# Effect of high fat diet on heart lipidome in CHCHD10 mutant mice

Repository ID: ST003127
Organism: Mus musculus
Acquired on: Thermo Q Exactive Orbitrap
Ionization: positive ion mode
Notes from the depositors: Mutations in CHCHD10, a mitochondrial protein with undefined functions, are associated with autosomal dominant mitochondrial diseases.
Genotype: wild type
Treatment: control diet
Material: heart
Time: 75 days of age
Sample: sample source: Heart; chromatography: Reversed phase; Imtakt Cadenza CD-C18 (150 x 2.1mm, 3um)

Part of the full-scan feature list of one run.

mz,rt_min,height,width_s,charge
615.3427,7.44,8.1e5,13,-
550.8267,7.44,5.7e5,9,-
561.8158,7.44,4.7e5,10,-
1085.6878,7.46,3.5e6,8,1
808.0320,7.46,3.3e6,8,2
1154.6920,7.46,1.5e6,9,1
679.4754,7.46,1.1e6,10,-
608.3234,7.46,1.1e6,13,1
1058.7175,7.46,1.1e6,6,2
1074.1902,7.46,8.1e5,7,2
554.3345,7.46,7.6e5,6,-
805.0244,7.46,7.5e5,7,-
1127.6728,7.46,6.4e5,7,-
850.5207,7.46,6.4e5,8,-
568.3357,7.46,3.1e5,12,-
1070.2159,7.48,3.2e6,6,1
543.3415,7.48,1.7e6,8,2
1100.6448,7.48,1.4e6,6,1
1112.2031,7.48,8.8e5,5,2
552.8310,7.48,7.3e5,9,-
828.6024,7.48,7.1e5,8,1
341.3041,7.48,6.9e5,7,-
813.0103,7.48,5.9e5,6,-
637.3387,7.48,5.8e5,10,-
623.2874,7.48,5.6e5,10,-
823.9999,7.48,3.4e5,6,-
487.2776,7.48,3.0e5,13,-
506.3586,7.50,3.2e6,9,1
482.3235,7.50,3.1e6,9,1
1005.6845,7.50,7.1e5,7,-
614.3399,7.52,2.1e6,13,-
374.3619,7.52,9.1e5,9,-
1073.7479,7.52,8.3e5,6,-
1027.6666,7.52,6.1e5,8,-
622.4075,7.52,5.0e5,13,-
781.0567,7.52,4.6e5,5,-
733.4369,7.52,4.1e5,9,-
682.3278,7.52,3.7e5,14,-
631.3286,7.54,2.0e6,14,1
647.3020,7.54,4.5e5,13,-
626.2954,7.54,4.2e5,12,-
608.3908,7.54,3.9e5,6,-
630.3050,7.54,2.9e5,14,-
572.3673,7.56,9.1e5,7,1
496.4202,7.56,3.6e5,61,-
606.3088,7.56,2.6e5,5,-
809.5764,7.58,3.4e5,17,2
644.3260,7.58,2.4e5,5,-
438.3781,7.58,2.2e5,28,-
623.3491,7.58,2.2e5,4,-
508.3385,7.58,2.1e5,7,-
649.3639,7.60,2.7e5,7,1
784.5766,7.62,1.4e6,8,1
452.3126,7.64,4.2e5,8,1
300.2892,7.66,8.2e5,8,1
393.2971,7.66,2.7e5,46,1
540.4453,7.70,2.4e5,24,-
420.3310,7.72,3.3e5,21,-
562.3258,7.74,3.4e6,13,1
510.3546,7.74,4.7e5,8,1
1030.5882,7.74,4.5e5,12,-
670.5092,7.74,3.1e5,8,1
860.5385,7.74,2.1e5,13,-
740.5499,7.76,2.5e6,8,1
1027.6669,7.76,2.0e6,8,1
1023.5702,7.76,7.6e5,9,1
838.5569,7.76,4.8e5,14,1
1049.6494,7.76,3.3e5,12,1
940.1939,7.76,2.9e5,8,1
1041.5398,7.76,2.8e5,12,1
421.2707,7.76,2.5e5,9,-
983.1129,7.76,2.2e5,6,-
464.3126,7.78,3.8e6,9,1
341.3041,7.78,3.0e6,9,1
1007.6023,7.78,2.4e6,9,1
1005.6852,7.78,1.9e6,7,1
1001.5884,7.78,1.2e6,8,1
354.3358,7.78,8.7e5,12,1
986.1212,7.78,7.1e5,7,1
996.6108,7.78,6.4e5,6,2
566.2752,7.78,5.7e5,11,1
588.2574,7.78,4.6e5,12,1
310.3091,7.78,3.9e5,9,-
1019.5548,7.78,3.8e5,9,1
501.2970,7.78,3.6e5,8,2
1016.5482,7.78,3.4e5,12,-
854.5515,7.78,3.4e5,13,1
1008.1027,7.78,3.3e5,7,-
856.5667,7.78,3.1e5,12,1
836.5410,7.78,2.7e5,8,1
650.4380,7.78,2.6e5,8,1
336.3252,7.80,4.0e5,14,-
1017.5557,7.80,3.7e5,8,-
838.5974,7.80,3.6e5,14,2
508.3753,7.80,3.0e5,9,1
1004.5947,7.80,2.9e5,7,2
579.2691,7.80,2.7e5,12,1
1016.0870,7.80,2.5e5,8,-
581.2398,7.80,2.4e5,9,-
595.2934,7.80,2.4e5,11,1
1038.5331,7.80,2.4e5,9,1
461.2618,7.80,2.2e5,11,-
1029.5849,7.82,8.2e5,12,-
566.3806,7.82,6.1e5,9,1
583.4431,7.82,3.3e5,9,1
376.3177,7.82,3.2e5,14,-
542.2607,7.84,5.3e5,15,1
594.2740,7.84,3.8e5,13,-
526.2869,7.86,3.2e6,17,1
508.3389,7.86,9.5e5,9,1
624.2639,7.86,2.2e5,17,1
326.3047,7.87,1.2e6,9,1
834.5990,7.87,6.3e5,5,1
806.5677,7.87,4.9e5,5,1
760.5832,7.87,4.6e5,5,1
810.5996,7.87,4.6e5,6,1
611.2647,7.87,4.0e5,18,-
782.5668,7.87,3.3e5,5,1
786.5990,7.87,3.3e5,7,-
758.5673,7.87,2.8e5,5,-
808.5802,7.87,2.3e5,13,-
696.5243,7.89,3.8e6,8,1
646.2463,7.89,2.3e5,12,1
367.1939,7.91,4.0e5,7,1
626.4826,7.91,3.1e5,8,1
442.2159,7.91,2.2e5,8,1
373.2107,7.93,1.0e6,8,1
389.1846,7.93,2.8e5,8,1
441.1981,7.93,2.7e5,10,1
385.1666,7.93,2.7e5,8,1
538.3861,7.95,8.5e5,12,1
435.1813,7.95,4.7e5,8,1
867.6197,8.00,2.1e5,18,2
508.3762,8.04,2.4e6,10,1
652.4992,8.06,3.4e6,10,1
454.3887,8.08,2.9e5,16,1
608.4732,8.22,2.8e6,9,1
537.3335,8.22,2.3e5,9,1
538.3864,8.29,3.4e6,12,1
510.3915,8.31,1.5e6,10,1
431.3836,8.31,8.8e5,9,1
408.3078,8.33,1.2e6,9,1
282.2787,8.33,1.1e6,10,1
424.2817,8.33,5.0e5,10,1
560.3680,8.33,4.8e5,10,1
444.3307,8.33,4.2e5,9,1
678.4699,8.33,3.1e5,14,1
439.3749,8.33,2.5e5,7,1
411.3029,8.33,2.4e5,8,1
532.3728,8.33,2.2e5,7,-
907.3482,8.35,3.9e6,10,1
930.4244,8.35,3.7e6,10,1
923.3222,8.35,1.2e6,10,1
929.4044,8.35,6.6e5,8,-
563.3482,8.35,6.0e5,8,1
411.1812,8.35,5.6e5,10,1
361.1666,8.35,5.0e5,10,1
418.2156,8.35,5.0e5,8,1
430.3634,8.35,4.2e5,7,1
541.3664,8.35,3.9e5,8,1
349.2108,8.35,3.8e5,8,1
944.4406,8.35,3.0e5,11,1
943.4194,8.35,2.9e5,10,-
737.4025,8.35,2.3e5,10,1
417.1981,8.35,2.3e5,10,1
479.1685,8.35,2.2e5,10,1
343.1940,8.35,2.1e5,8,1
986.4869,8.37,2.6e6,8,1
972.4714,8.37,1.6e6,8,1
958.4558,8.37,4.5e5,8,1
846.5629,8.39,4.7e5,8,1
429.1540,8.39,3.3e5,10,1
564.4463,8.41,2.4e6,8,1
402.2994,8.43,2.6e5,13,1
790.5581,8.43,2.2e5,11,-
386.3253,8.45,2.1e6,11,1
757.6476,8.45,9.4e5,6,1
838.5586,8.45,4.3e5,17,1
448.2959,8.45,4.1e5,10,1
834.5999,8.45,3.6e5,6,1
773.6217,8.45,3.2e5,7,1
756.6489,8.45,2.7e5,6,-
806.5689,8.45,2.6e5,6,1
810.5993,8.45,2.5e5,6,1
760.5841,8.45,2.4e5,6,1
925.6613,8.45,2.2e5,15,2
488.3108,8.47,3.0e6,10,1
456.4044,8.47,1.7e6,10,1
482.4200,8.47,9.8e5,9,1
931.6504,8.47,2.3e5,6,1
510.2929,8.49,1.2e6,10,1
504.2847,8.49,2.7e5,10,1
492.3448,8.53,3.9e5,10,1
520.4212,8.61,1.2e6,10,1
496.3400,8.63,5.7e5,14,1
326.3781,8.68,3.9e5,12,1
882.5852,8.72,2.2e5,11,1
312.3624,8.74,1.2e6,11,1
628.1949,8.74,6.1e5,11,1
822.5639,8.74,4.8e5,9,1
